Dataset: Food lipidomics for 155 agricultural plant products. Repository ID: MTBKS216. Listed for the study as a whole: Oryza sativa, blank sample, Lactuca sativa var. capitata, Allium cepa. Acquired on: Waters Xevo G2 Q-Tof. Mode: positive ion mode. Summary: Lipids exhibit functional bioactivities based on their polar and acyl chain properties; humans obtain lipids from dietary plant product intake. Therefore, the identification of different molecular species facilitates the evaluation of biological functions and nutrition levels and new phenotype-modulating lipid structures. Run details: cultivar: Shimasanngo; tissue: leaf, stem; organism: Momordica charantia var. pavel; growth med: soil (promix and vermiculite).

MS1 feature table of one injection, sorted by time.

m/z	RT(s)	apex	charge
894.512	380	6.3e2	-
954.753	380	4.4e2	-
165.133	380	4.2e2	-
757.565	381	1.1e3	-
691.510	381	7.6e2	-
939.760	381	5.7e2	-
824.700	381	3.4e2	-
199.172	381	3.4e2	-
689.502	383	1.3e3	-
1443.948	383	8.5e2	1
749.644	383	5.7e2	-
908.747	383	5.7e2	-
982.793	383	5.3e2	-
575.506	383	4.8e2	-
788.605	383	3.6e2	-
780.546	385	1.3e3	-
784.571	385	1.0e3	-
834.242	385	7.4e2	-
142.123	385	5.4e2	-
855.642	385	3.4e2	-
1058.819	387	8.4e2	-
1100.817	387	7.0e2	-
928.773	387	4.0e2	-
921.746	387	3.9e2	-
740.684	387	3.7e2	-
752.733	389	6.8e2	-
155.115	389	6.0e2	-
427.385	389	3.7e2	-
868.673	390	1.5e3	-
914.768	390	1.4e3	1
919.738	390	7.9e2	-
1006.791	390	3.9e2	-
869.690	391	1.3e3	-
780.616	391	6.1e2	-
301.217	391	5.3e2	-
912.764	391	4.7e2	-
896.728	391	4.3e2	-
581.434	392	1.2e3	-
785.582	392	4.6e2	-
906.768	393	1.1e3	-
772.273	393	7.1e2	-
907.792	393	6.9e2	-
895.536	393	6.9e2	-
694.635	393	1.4e3	-
905.537	393	1.0e3	-
773.273	393	8.6e2	1
956.769	393	5.6e2	-
715.517	393	4.6e2	-
338.341	393	3.6e2	-
712.505	394	9.5e2	-
757.558	394	8.3e2	-
784.649	394	8.3e2	1
824.687	394	6.4e2	1
847.714	394	5.8e2	-
716.533	394	5.7e2	-
779.548	394	4.7e2	-
892.791	394	4.1e2	-
740.678	395	9.0e2	-
873.729	395	6.1e2	-
392.286	395	5.9e2	-
812.664	395	5.7e2	-
907.530	395	4.7e2	-
766.628	395	4.5e2	-
750.680	395	3.7e2	-
870.632	396	1.1e3	-
1055.775	396	1.1e3	-
903.561	396	8.4e2	-
690.519	396	8.4e2	-
535.500	396	7.5e2	-
171.149	396	6.6e2	-
589.525	396	5.4e2	-
908.729	396	4.5e2	-
847.702	396	4.2e2	-
156.138	396	3.9e2	-
582.469	396	3.8e2	-
552.521	396	3.7e2	-
759.568	396	3.6e2	-
547.505	397	4.5e2	-
414.298	397	3.5e2	-
778.544	397	1.2e3	-
155.119	397	1.0e3	-
874.584	397	8.2e2	-
149.927	397	7.4e2	-
1032.781	397	7.4e2	-
712.474	397	6.3e2	-
1032.825	397	6.2e2	1
1076.861	397	4.3e2	-
171.155	397	4.0e2	-
1092.873	397	3.6e2	-
872.718	398	1.3e3	-
726.695	398	1.1e3	1
690.502	398	9.6e2	1
1076.839	398	7.1e2	-
1460.931	398	5.1e2	-
1000.807	398	1.2e3	-
517.499	398	8.4e2	-
747.606	398	5.0e2	-
1447.925	398	3.7e2	-
279.154	398	3.3e2	-
861.744	399	8.4e2	-
1465.990	399	4.9e2	-
921.754	399	4.7e2	-
779.528	399	4.7e2	-
693.447	399	4.3e2	-
754.745	399	4.2e2	-
1468.938	399	3.5e2	-
114.097	399	3.5e2	-
884.731	399	1.6e3	-
170.130	399	1.2e3	-
1436.986	399	7.1e2	-
895.528	399	6.7e2	-
129.103	399	5.8e2	-
1000.766	399	5.7e2	-
1007.798	399	3.7e2	-
832.713	399	3.6e2	-
688.495	399	1.4e3	-
190.959	399	8.3e2	-
1001.805	399	7.7e2	1
842.584	399	6.2e2	-
1446.929	399	5.6e2	-
787.588	399	4.2e2	-
207.162	399	3.4e2	-
846.691	400	9.2e2	-
1445.957	400	8.4e2	-
785.599	400	5.3e2	-
1077.847	400	4.4e2	-
760.581	400	6.6e2	-
862.739	400	4.5e2	-
892.527	400	4.0e2	-
781.565	400	3.7e2	-
1468.955	400	3.6e2	-
714.516	400	1.1e3	-
886.763	400	6.3e2	-
183.149	400	6.0e2	-
536.429	400	4.5e2	-
301.214	400	4.4e2	-
886.554	400	4.3e2	-
824.688	400	3.4e2	-
690.508	401	1.2e3	-
169.133	401	1.1e3	-
171.151	401	1.0e3	-
921.772	401	6.0e2	-
111.090	401	5.6e2	-
766.747	401	4.4e2	-
139.125	401	3.6e2	-
760.673	401	8.3e2	-
767.732	402	5.9e2	-
786.597	402	5.7e2	-
149.027	402	4.5e2	-
922.758	402	4.2e2	-
199.171	402	4.0e2	-
671.575	402	3.7e2	-
782.572	402	5.5e2	-
766.724	402	5.0e2	-
785.588	402	3.3e2	-
928.778	403	8.9e2	-
907.509	403	5.4e2	-
1026.832	403	5.3e2	-
885.542	403	5.0e2	-
750.606	403	3.9e2	-
922.788	403	3.5e2	-
188.957	403	1.4e3	-
128.108	403	1.1e3	-
149.024	403	1.0e3	-
760.569	403	6.8e2	-
885.729	403	4.7e2	-
896.549	403	3.6e2	-
691.510	403	7.2e2	-
930.624	403	7.1e2	-
698.634	403	5.7e2	-
114.089	403	5.1e2	-
846.696	404	7.3e2	-
710.468	404	6.9e2	-
779.545	404	5.8e2	-
997.809	404	4.5e2	-
1467.914	404	4.0e2	-
535.509	404	1.6e3	1
427.368	404	5.4e2	-
757.542	404	3.9e2	-
1463.998	404	1.6e3	-
169.136	404	1.0e3	-
690.496	404	8.8e2	-
190.962	404	8.1e2	-
1437.961	404	5.0e2	-
151.122	404	3.6e2	-
783.574	404	3.4e2	-
929.612	404	8.9e2	-
183.148	404	7.5e2	-
279.162	404	4.2e2	-
928.777	405	9.7e2	1
593.469	405	4.8e2	-
155.118	405	4.5e2	-
965.803	405	3.8e2	-
781.550	405	3.6e2	-
910.755	405	6.4e2	-
763.687	405	4.6e2	-
695.470	405	4.6e2	-
892.549	405	4.3e2	-
427.381	405	4.3e2	-
873.560	405	1.1e3	-
930.800	405	7.9e2	-
871.700	405	7.8e2	-
850.600	405	5.3e2	-
874.597	405	5.2e2	-
908.516	405	3.8e2	-
762.695	406	9.3e2	-
921.753	406	8.8e2	-
573.480	406	3.7e2	-
569.433	406	3.4e2	-
894.551	406	1.2e3	-
712.491	406	1.1e3	-
760.573	406	6.9e2	-
1060.841	406	6.4e2	-
156.138	406	3.3e2	-
780.556	406	8.2e2	-
689.487	406	6.6e2	-
716.523	406	6.2e2	-
1063.791	406	4.5e2	-
909.521	406	4.1e2	-
147.932	406	1.2e3	-
188.952	406	7.5e2	-
892.695	406	7.0e2	-
392.289	406	7.0e2	-
725.600	406	6.2e2	-
551.423	406	4.8e2	-
748.700	406	4.5e2	-
785.578	406	4.1e2	-
1436.950	406	3.8e2	-
715.515	406	3.8e2	-
170.152	406	3.7e2	-
301.210	406	3.4e2	-
338.347	406	3.3e2	-
1059.826	407	1.4e3	-
850.632	407	5.6e2	-
671.629	407	5.5e2	-
710.455	407	5.4e2	-
908.529	407	4.7e2	-
573.491	407	4.5e2	-
1446.973	407	4.4e2	-
850.712	407	4.4e2	-
852.622	407	3.7e2	-
279.159	407	3.4e2	-
873.580	407	1.7e3	-
893.546	407	1.7e3	-
170.131	407	1.3e3	-
910.743	407	4.6e2	-
712.672	407	4.5e2	-
188.960	407	1.2e3	-
552.531	407	6.9e2	-
907.509	407	6.6e2	-
167.036	407	5.0e2	-
722.668	407	4.6e2	-
930.610	407	4.5e2	-
151.126	407	4.2e2	-
1461.959	407	4.0e2	-
1465.012	407	9.2e2	-
758.538	407	7.2e2	-
693.446	407	5.2e2	-
781.542	407	4.5e2	-
207.159	407	4.5e2	-
171.144	407	3.5e2	-
870.687	408	1.7e3	-
784.582	408	9.0e2	-
1438.980	408	8.6e2	1
595.495	408	7.0e2	-
1063.779	408	4.2e2	1
714.501	408	9.7e2	-
871.708	408	8.2e2	-
786.611	408	7.4e2	-
129.101	408	6.7e2	-
554.433	408	5.9e2	-
708.669	408	5.0e2	-
763.704	408	4.0e2	-
749.636	408	1.2e3	-
580.453	408	5.5e2	-
846.671	408	5.4e2	-
581.464	408	4.2e2	-
251.186	408	3.7e2	-
535.501	409	1.3e3	-
1465.988	409	1.2e3	-
1059.836	409	8.9e2	-
695.464	409	3.6e2	-
1467.968	409	3.4e2	-
1053.841	409	1.4e3	1
170.129	409	1.1e3	-
891.726	409	7.7e2	-
816.650	409	6.6e2	-
149.026	409	6.2e2	-
691.523	409	5.3e2	-
125.108	409	4.9e2	-
713.509	409	4.0e2	-
968.857	409	3.9e2	1
437.475	409	3.8e2	-
391.288	409	1.5e3	-
858.706	409	5.5e2	-
864.711	409	5.3e2	-
767.640	409	4.7e2	-
407.363	409	4.5e2	-
915.781	409	3.8e2	-
895.546	409	1.2e3	-
757.557	409	1.1e3	-
698.644	409	1.0e3	-
871.691	409	6.8e2	-
742.691	409	6.0e2	-
903.719	409	5.0e2	-
850.698	409	4.2e2	-
891.700	410	1.1e3	-
710.477	410	9.6e2	-
1439.970	410	8.7e2	-
741.670	410	3.7e2	-
855.500	410	7.7e2	-
1440.996	410	7.3e2	-
554.442	410	7.3e2	-
114.095	410	7.0e2	-
171.154	410	5.8e2	-
573.479	410	5.4e2	-
1448.953	410	4.8e2	-
139.124	410	4.2e2	-
391.282	410	1.7e3	-
593.474	410	7.9e2	-
864.693	410	6.6e2	-
912.774	410	5.7e2	1
536.511	410	5.2e2	-
425.379	410	4.8e2	-
907.503	410	4.7e2	-
1057.775	410	4.7e2	-
782.568	410	4.6e2	-
427.372	410	4.4e2	-
852.707	410	4.3e2	-
595.479	410	8.2e2	-
740.707	410	7.9e2	-
714.507	410	7.1e2	-
856.522	410	6.3e2	-
338.342	410	6.1e2	-
766.717	410	5.3e2	-
699.655	410	4.3e2	-
711.716	410	4.3e2	-
903.708	410	4.1e2	-
957.783	410	3.5e2	-
872.710	410	3.4e2	-
910.753	410	3.4e2	-
665.627	411	1.1e3	-
1438.956	411	1.0e3	-
711.696	411	9.4e2	-
857.520	411	8.4e2	-
928.790	411	7.2e2	-
870.622	411	6.3e2	-
706.629	411	6.1e2	1
1460.942	411	4.5e2	-
741.693	411	4.4e2	-
142.122	411	4.4e2	-
784.543	411	3.8e2	-
1008.816	411	1.1e3	1
740.722	411	8.3e2	-
778.539	411	6.7e2	-
410.380	411	5.2e2	-
713.483	411	4.8e2	-
860.723	411	4.4e2	-
503.490	411	4.3e2	1
748.691	411	4.0e2	-
731.664	411	3.6e2	-
395.369	411	3.6e2	-
855.527	411	1.1e3	-
710.487	411	6.9e2	-
904.751	411	4.4e2	-
743.717	411	3.9e2	-
908.512	411	3.8e2	-
710.695	411	1.4e3	-
716.512	411	6.5e2	-
808.767	411	5.5e2	-
846.705	411	5.1e2	1
858.687	411	5.1e2	-
914.763	411	4.3e2	-
554.448	411	4.2e2	-
906.245	412	1.2e3	-
690.508	412	1.2e3	1
710.711	412	1.0e3	-
149.023	412	7.1e2	-
552.439	412	6.3e2	-
1447.977	412	5.9e2	1
732.689	412	5.5e2	-
907.536	412	5.2e2	-
780.568	412	5.1e2	-
581.456	412	5.0e2	-
279.160	412	4.5e2	-
766.654	412	8.2e2	-
858.524	412	7.9e2	-
392.291	412	5.7e2	-
731.683	412	5.5e2	-
843.590	412	5.1e2	-
581.487	412	4.2e2	-
1447.959	412	5.7e2	1
899.735	412	5.3e2	-
789.531	412	4.1e2	-
279.157	412	3.6e2	-
784.574	413	8.6e2	-
740.697	413	8.5e2	-
711.711	413	7.8e2	-
190.960	413	7.2e2	-
892.535	413	6.3e2	-
